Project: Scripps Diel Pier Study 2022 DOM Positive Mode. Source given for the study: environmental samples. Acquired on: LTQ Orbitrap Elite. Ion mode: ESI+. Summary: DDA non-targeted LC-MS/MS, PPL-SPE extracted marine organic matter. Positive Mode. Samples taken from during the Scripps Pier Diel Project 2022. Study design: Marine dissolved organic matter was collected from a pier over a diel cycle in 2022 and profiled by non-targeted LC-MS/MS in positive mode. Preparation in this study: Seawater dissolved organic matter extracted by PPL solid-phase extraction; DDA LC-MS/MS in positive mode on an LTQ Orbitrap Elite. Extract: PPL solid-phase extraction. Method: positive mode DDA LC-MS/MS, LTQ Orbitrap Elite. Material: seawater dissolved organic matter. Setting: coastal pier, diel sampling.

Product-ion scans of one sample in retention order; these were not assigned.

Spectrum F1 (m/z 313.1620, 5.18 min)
**+++ (above 50% of base peak)** 313.1613
**+ (below 10%)** 243.0833

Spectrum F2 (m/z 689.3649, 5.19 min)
**+++ (above 50% of base peak)** 689.3619
**++ (10-50%)** 190.1219 / 248.1271 / 615.3611
**+ (below 10%)** 144.1021 / 191.1262 / 220.1323 / 221.1354 / 249.1301 / 307.1649 / 616.3640

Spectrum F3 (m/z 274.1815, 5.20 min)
**+++ (above 50% of base peak)** 274.1790
**+ (below 10%)** 112.0752 / 178.1223 / 246.1126 / 256.1696 / 272.1643

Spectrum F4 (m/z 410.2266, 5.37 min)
**+++ (above 50% of base peak)** 410.2265
**+ (below 10%)** 154.0858 / 224.1278 / 310.1743 / 372.2527 / 373.2562 / 392.2130

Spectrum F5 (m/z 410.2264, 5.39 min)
**+++ (above 50% of base peak)** 410.2267
**+ (below 10%)** 154.0859 / 310.1738 / 372.2525 / 373.2561

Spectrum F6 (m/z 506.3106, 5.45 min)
**+++ (above 50% of base peak)** 506.3124
**++ (10-50%)** 110.0959 / 488.2995
**+ (below 10%)** 108.0808 / 126.0908 / 432.3085 / 470.2893 / 478.3178

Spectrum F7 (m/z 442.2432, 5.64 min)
**+++ (above 50% of base peak)** 410.2259 / 424.1790
**++ (10-50%)** 388.2033
**+ (below 10%)** 145.1013 / 149.0238 / 236.1648 / 347.1497 / 361.1666 / 379.1765 / 389.1596 / 406.2159 / 410.1743 / 424.2892 / 432.0033

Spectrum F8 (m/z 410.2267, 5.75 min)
**+++ (above 50% of base peak)** 410.2270
**+ (below 10%)** 154.0860 / 164.1066 / 236.1647 / 310.1747 / 372.2516

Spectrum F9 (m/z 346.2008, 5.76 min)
**+++ (above 50% of base peak)** 346.2035
**++ (10-50%)** 229.1582
**+ (below 10%)** 95.0857 / 118.0495 / 169.1008 / 211.1472 / 328.1931

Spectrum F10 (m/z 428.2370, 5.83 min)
**+++ (above 50% of base peak)** 410.2267
**++ (10-50%)** 409.2325 / 411.2294
**+ (below 10%)** 428.2377

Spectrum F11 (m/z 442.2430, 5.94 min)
**+++ (above 50% of base peak)** 369.2644 / 424.2868
**++ (10-50%)** 72.0166 / 112.0648 / 177.8529 / 224.0383 / 270.7096 / 284.1349 / 289.2704 / 318.8764 / 376.0104 / 398.1678 / 431.2520 / 432.0000

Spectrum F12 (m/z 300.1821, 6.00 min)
**+++ (above 50% of base peak)** 283.1532
**++ (10-50%)** 223.1319 / 225.1115 / 265.1428
**+ (below 10%)** 133.1011 / 154.0414 / 181.0849 / 240.1093 / 240.1460 / 254.1608 / 268.0637 / 272.1710 / 282.1179 / 282.1551

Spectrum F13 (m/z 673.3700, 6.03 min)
**+++ (above 50% of base peak)** 673.3673
**++ (10-50%)** 176.1064 / 585.3514 / 586.3542
**+ (below 10%)** 65.0393 / 74.9304 / 177.1107 / 206.1165 / 207.1219 / 234.1118

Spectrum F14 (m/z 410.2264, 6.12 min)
**+++ (above 50% of base peak)** 410.2272
**+ (below 10%)** 129.0278 / 154.0860 / 164.1068 / 236.1643 / 310.1745 / 372.2506

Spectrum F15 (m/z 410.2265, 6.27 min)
**+++ (above 50% of base peak)** 410.2290
**+ (below 10%)** 154.0856 / 164.1059 / 236.1639 / 315.1599 / 329.1756 / 333.1346 / 347.1508 / 372.2492 / 375.1440 / 375.1827 / 378.1556 / 392.2106 / 393.1467

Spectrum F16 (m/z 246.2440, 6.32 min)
**+++ (above 50% of base peak)** 246.2421
**+ (below 10%)** 106.0858 / 222.0457 / 228.2319

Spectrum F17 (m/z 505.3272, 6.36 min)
**+++ (above 50% of base peak)** 487.3152 / 505.3315
**++ (10-50%)** 389.2799 / 469.3083
**+ (below 10%)** 53.9447 / 150.0782 / 152.0359 / 176.9615 / 180.1756 / 264.7785 / 388.1759 / 496.5258

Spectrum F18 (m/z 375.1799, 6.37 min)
**+++ (above 50% of base peak)** 375.1829
**++ (10-50%)** 147.0800
**+ (below 10%)** 145.1009 / 155.0341 / 159.1177 / 161.0962 / 187.1119 / 201.1280 / 219.1395 / 247.1304 / 311.1653 / 315.1216 / 339.1624 / 357.1720

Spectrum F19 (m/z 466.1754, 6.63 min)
**+++ (above 50% of base peak)** 255.2227 / 444.7273 / 456.0035
**++ (10-50%)** 79.8747 / 115.0544 / 125.8840 / 133.8802 / 143.8854 / 252.2320 / 264.2089 / 294.2307

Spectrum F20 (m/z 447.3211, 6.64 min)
**+++ (above 50% of base peak)** 447.3227
**++ (10-50%)** 184.1327 / 429.3101
**+ (below 10%)** 107.0851 / 161.1319 / 170.1171 / 203.1426 / 208.1332 / 210.1482 / 226.1438 / 228.1590 / 238.1795 / 260.2004 / 430.2965

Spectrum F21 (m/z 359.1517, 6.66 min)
**+++ (above 50% of base peak)** 359.1472
**++ (10-50%)** 163.0748 / 173.1320 / 201.1268 / 219.1371 / 237.1464 / 295.1344 / 299.1281 / 299.1637 / 313.1444 / 313.1795 / 341.1430 / 341.1744 / 341.2116

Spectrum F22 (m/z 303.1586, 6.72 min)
**+++ (above 50% of base peak)** 69.0331 / 219.1008 / 243.1372 / 303.1610
**++ (10-50%)** 149.0955 / 151.0749 / 171.0798 / 177.0903 / 217.1217 / 243.1036 / 245.1164 / 257.1528 / 261.1476 / 285.1499

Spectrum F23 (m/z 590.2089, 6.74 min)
**+++ (above 50% of base peak)** 196.1328
**++ (10-50%)** 136.1117 / 197.1361
**+ (below 10%)** 590.2062

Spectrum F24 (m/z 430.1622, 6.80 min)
**+++ (above 50% of base peak)** 394.1790 / 411.2654
**++ (10-50%)** 92.9222 / 119.0848 / 122.9527 / 161.9767 / 169.8855 / 194.8717 / 253.1188 / 269.8523 / 352.1592 / 356.2327

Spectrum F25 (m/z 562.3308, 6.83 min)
**+++ (above 50% of base peak)** 562.3314
**++ (10-50%)** 488.2939 / 544.3209
**+ (below 10%)** 102.0541 / 156.1013 / 452.2731 / 470.2831 / 487.3010 / 489.2964 / 508.2978 / 526.3104 / 527.3116 / 543.3257 / 545.3234

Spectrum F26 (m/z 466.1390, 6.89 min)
**+++ (above 50% of base peak)** 135.0793 / 139.0743 / 421.1783 / 429.1869 / 433.1462 / 447.2021
**++ (10-50%)** 183.0646 / 189.1232 / 201.1266 / 254.2114 / 267.1379 / 341.1750 / 430.8242 / 456.8309

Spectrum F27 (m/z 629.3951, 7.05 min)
**+++ (above 50% of base peak)** 629.3950
**++ (10-50%)** 192.1407
**+ (below 10%)** 141.1303 / 157.0050 / 175.0926 / 180.9271 / 270.0483 / 380.2590 / 531.1716

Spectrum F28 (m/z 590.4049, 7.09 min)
**+++ (above 50% of base peak)** 166.1223 / 558.3775 / 590.4102
**+ (below 10%)** 62.0412 / 114.0542 / 122.0956 / 490.3160 / 540.3674 / 572.3966

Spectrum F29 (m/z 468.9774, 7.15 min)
**+++ (above 50% of base peak)** 468.9775
**++ (10-50%)** 174.0674
**+ (below 10%)** 169.0131 / 175.0750 / 176.0788 / 186.0158 / 300.9717 / 324.0625 / 326.9510 / 342.0730

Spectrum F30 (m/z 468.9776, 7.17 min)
**+++ (above 50% of base peak)** 468.9770
**++ (10-50%)** 174.0673
**+ (below 10%)** 169.0129 / 175.0748 / 176.0785 / 186.0156 / 300.9714 / 324.0623 / 326.9507 / 342.0727

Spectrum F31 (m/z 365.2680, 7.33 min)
**+++ (above 50% of base peak)** 365.2666
**+ (below 10%)** 347.2567 / 348.2602

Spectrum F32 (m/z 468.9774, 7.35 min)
**+++ (above 50% of base peak)** 468.9764
**++ (10-50%)** 174.0670
**+ (below 10%)** 169.0126 / 175.0746 / 176.0784 / 186.0153 / 300.9710 / 324.0625 / 326.9501 / 342.0721

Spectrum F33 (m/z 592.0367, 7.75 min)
**+++ (above 50% of base peak)** 372.1480 / 592.0350
**++ (10-50%)** 258.1248 / 374.1452
**+ (below 10%)** 96.0803 / 240.1142 / 260.1219 / 354.1378 / 373.1506 / 411.9803 / 429.9913 / 454.0717 / 574.0245

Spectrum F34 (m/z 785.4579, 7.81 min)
**+++ (above 50% of base peak)** 785.4554
**++ (10-50%)** 707.4252 / 725.4346
**+ (below 10%)** 90.0216 / 224.9242 / 541.6942 / 671.4168 / 689.4129 / 690.4283 / 708.4376 / 726.4423 / 767.4466 / 768.4633

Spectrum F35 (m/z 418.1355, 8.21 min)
**+++ (above 50% of base peak)** 236.1483 / 418.1329
**++ (10-50%)** 57.0422 / 109.0643 / 111.9747 / 184.9948 / 234.9767 / 255.7536 / 259.2385 / 313.6630 / 369.2202 / 400.3046 / 408.0010 / 411.1501

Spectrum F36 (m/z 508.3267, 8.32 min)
**+++ (above 50% of base peak)** 104.1066 / 508.3317
**++ (10-50%)** 132.1016
**+ (below 10%)** 86.0958 / 178.1070

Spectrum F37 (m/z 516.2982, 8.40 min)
**+++ (above 50% of base peak)** 184.0730
**++ (10-50%)** 104.1066 / 185.0765 / 186.0773
**+ (below 10%)** 86.0960 / 105.1098

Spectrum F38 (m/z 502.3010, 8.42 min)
**+++ (above 50% of base peak)** 95.0855 / 98.0965 / 112.1124 / 175.1125 / 184.0739 / 194.1185 / 440.2827 / 458.2946
**++ (10-50%)** 109.1009 / 121.1013 / 147.0802 / 180.1016 / 247.1337 / 442.2229

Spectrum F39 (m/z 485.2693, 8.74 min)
**+++ (above 50% of base peak)** 285.2414
**++ (10-50%)** 53.9167 / 139.0149 / 286.2444 / 448.3060 / 449.3077
**+ (below 10%)** 54.0282 / 201.0339 / 213.0517 / 405.2398

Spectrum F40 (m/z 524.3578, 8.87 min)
**+++ (above 50% of base peak)** 524.3566
**+ (below 10%)** 86.0961 / 161.1318 / 181.0259 / 333.2409 / 361.2369 / 433.2574

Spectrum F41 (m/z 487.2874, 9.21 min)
**+++ (above 50% of base peak)** 487.2863
**+ (below 10%)** 54.0420 / 147.1120 / 184.0719 / 215.1743 / 325.1430 / 388.0483 / 405.0493 / 419.3622 / 423.2489 / 424.2521

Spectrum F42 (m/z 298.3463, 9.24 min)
**+++ (above 50% of base peak)** 298.3461
**++ (10-50%)** 298.0769
**+ (below 10%)** 297.2975 / 298.1292 / 298.3038

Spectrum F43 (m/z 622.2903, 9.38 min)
**+++ (above 50% of base peak)** 524.3123
**++ (10-50%)** 506.3017 / 525.3156 / 622.2882
**+ (below 10%)** 156.1014 / 432.2648 / 488.2871 / 507.3047 / 586.2648 / 604.2787

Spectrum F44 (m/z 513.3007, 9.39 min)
**+++ (above 50% of base peak)** 313.2728 / 513.3026
**++ (10-50%)** 139.0150 / 314.2762
**+ (below 10%)** 57.0336 / 201.0339 / 213.0517 / 433.2703

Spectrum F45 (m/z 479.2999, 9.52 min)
**+++ (above 50% of base peak)** 479.2932
**++ (10-50%)** 83.0487 / 93.0693 / 107.0848 / 109.1007 / 121.1004 / 133.1008 / 145.1006 / 151.1111 / 159.1167 / 193.1587 / 205.1221 / 353.2136 / 447.2698

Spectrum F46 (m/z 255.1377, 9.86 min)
**+++ (above 50% of base peak)** 255.1373
**++ (10-50%)** 255.0228 / 255.1719
**+ (below 10%)** 254.1070 / 255.0859 / 255.0974 / 255.2092 / 255.2313

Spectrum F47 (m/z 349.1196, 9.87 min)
**+++ (above 50% of base peak)** 274.1193 / 349.1193
**+ (below 10%)** 245.0802 / 259.0958 / 275.1226

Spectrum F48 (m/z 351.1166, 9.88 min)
**+++ (above 50% of base peak)** 274.1192 / 351.1159
**+ (below 10%)** 245.0805 / 259.0960 / 275.1228 / 276.1259 / 291.1735

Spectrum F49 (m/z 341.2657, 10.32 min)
**+++ (above 50% of base peak)** 341.2696
**+ (below 10%)** 90.0545 / 133.1003 / 147.1174 / 161.0960 / 199.1485 / 225.1645 / 263.1796 / 267.1748 / 267.2114 / 281.1911 / 309.2220 / 323.2007 / 323.2374

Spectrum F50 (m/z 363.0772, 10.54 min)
**+++ (above 50% of base peak)** 363.0770
**+ (below 10%)** 348.0536

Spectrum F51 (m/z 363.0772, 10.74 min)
**+++ (above 50% of base peak)** 363.0765
**+ (below 10%)** 331.2619 / 348.0530

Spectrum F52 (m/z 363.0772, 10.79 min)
**+++ (above 50% of base peak)** 363.0767
**++ (10-50%)** 362.0823
**+ (below 10%)** 362.0260 / 362.9955 / 363.0203 / 363.0372 / 363.1334 / 363.2354

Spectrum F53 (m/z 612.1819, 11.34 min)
**+++ (above 50% of base peak)** 239.0943 / 355.0687 / 357.0668
**++ (10-50%)** 91.0569 / 167.0549 / 240.0950 / 241.0912 / 299.0607 / 300.0612 / 301.0585 / 356.0694 / 373.0785 / 375.0772 / 420.9919

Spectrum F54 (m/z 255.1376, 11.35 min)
**+++ (above 50% of base peak)** 255.1368
**++ (10-50%)** 255.0219 / 255.1152
**+ (below 10%)** 255.0794 / 255.1706 / 255.2074

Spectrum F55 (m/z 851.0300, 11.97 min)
**+++ (above 50% of base peak)** 506.9678 / 508.9676
**++ (10-50%)** 505.9705 / 529.9845 / 531.9845 / 851.0256
**+ (below 10%)** 180.9115 / 347.0623 / 363.0706 / 421.1134 / 488.9644 / 490.9601 / 507.9695 / 528.9913

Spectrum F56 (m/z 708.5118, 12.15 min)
**+++ (above 50% of base peak)** 495.2639 / 551.3251 / 607.3858
**++ (10-50%)** 439.2049
**+ (below 10%)** 65.0105 / 71.0994 / 89.0912 / 313.3728 / 363.0818 / 428.3349 / 476.8520 / 607.3048 / 621.9858 / 663.4608

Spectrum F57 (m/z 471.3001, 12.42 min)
**+++ (above 50% of base peak)** 389.2208 / 471.3017

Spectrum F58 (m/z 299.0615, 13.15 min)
**+++ (above 50% of base peak)** 282.2782
**+ (below 10%)** 61.8857 / 67.9275 / 109.1312 / 162.8860 / 162.9983 / 163.0334 / 170.9648 / 209.0285 / 236.8664

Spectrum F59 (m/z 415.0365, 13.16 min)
**+++ (above 50% of base peak)** 344.9752
**++ (10-50%)** 91.0568 / 114.0728 / 362.9864 / 367.9901 / 415.0337
**+ (below 10%)** 73.0469 / 109.0679 / 119.0848 / 326.9650

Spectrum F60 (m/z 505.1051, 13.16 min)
**+++ (above 50% of base peak)** 167.0549 / 299.0615 / 301.0584
**++ (10-50%)** 91.0567 / 149.0456 / 168.0568 / 169.0510 / 239.0941 / 300.0616 / 344.9774 / 346.9731 / 361.0246 / 369.9933 / 417.0334
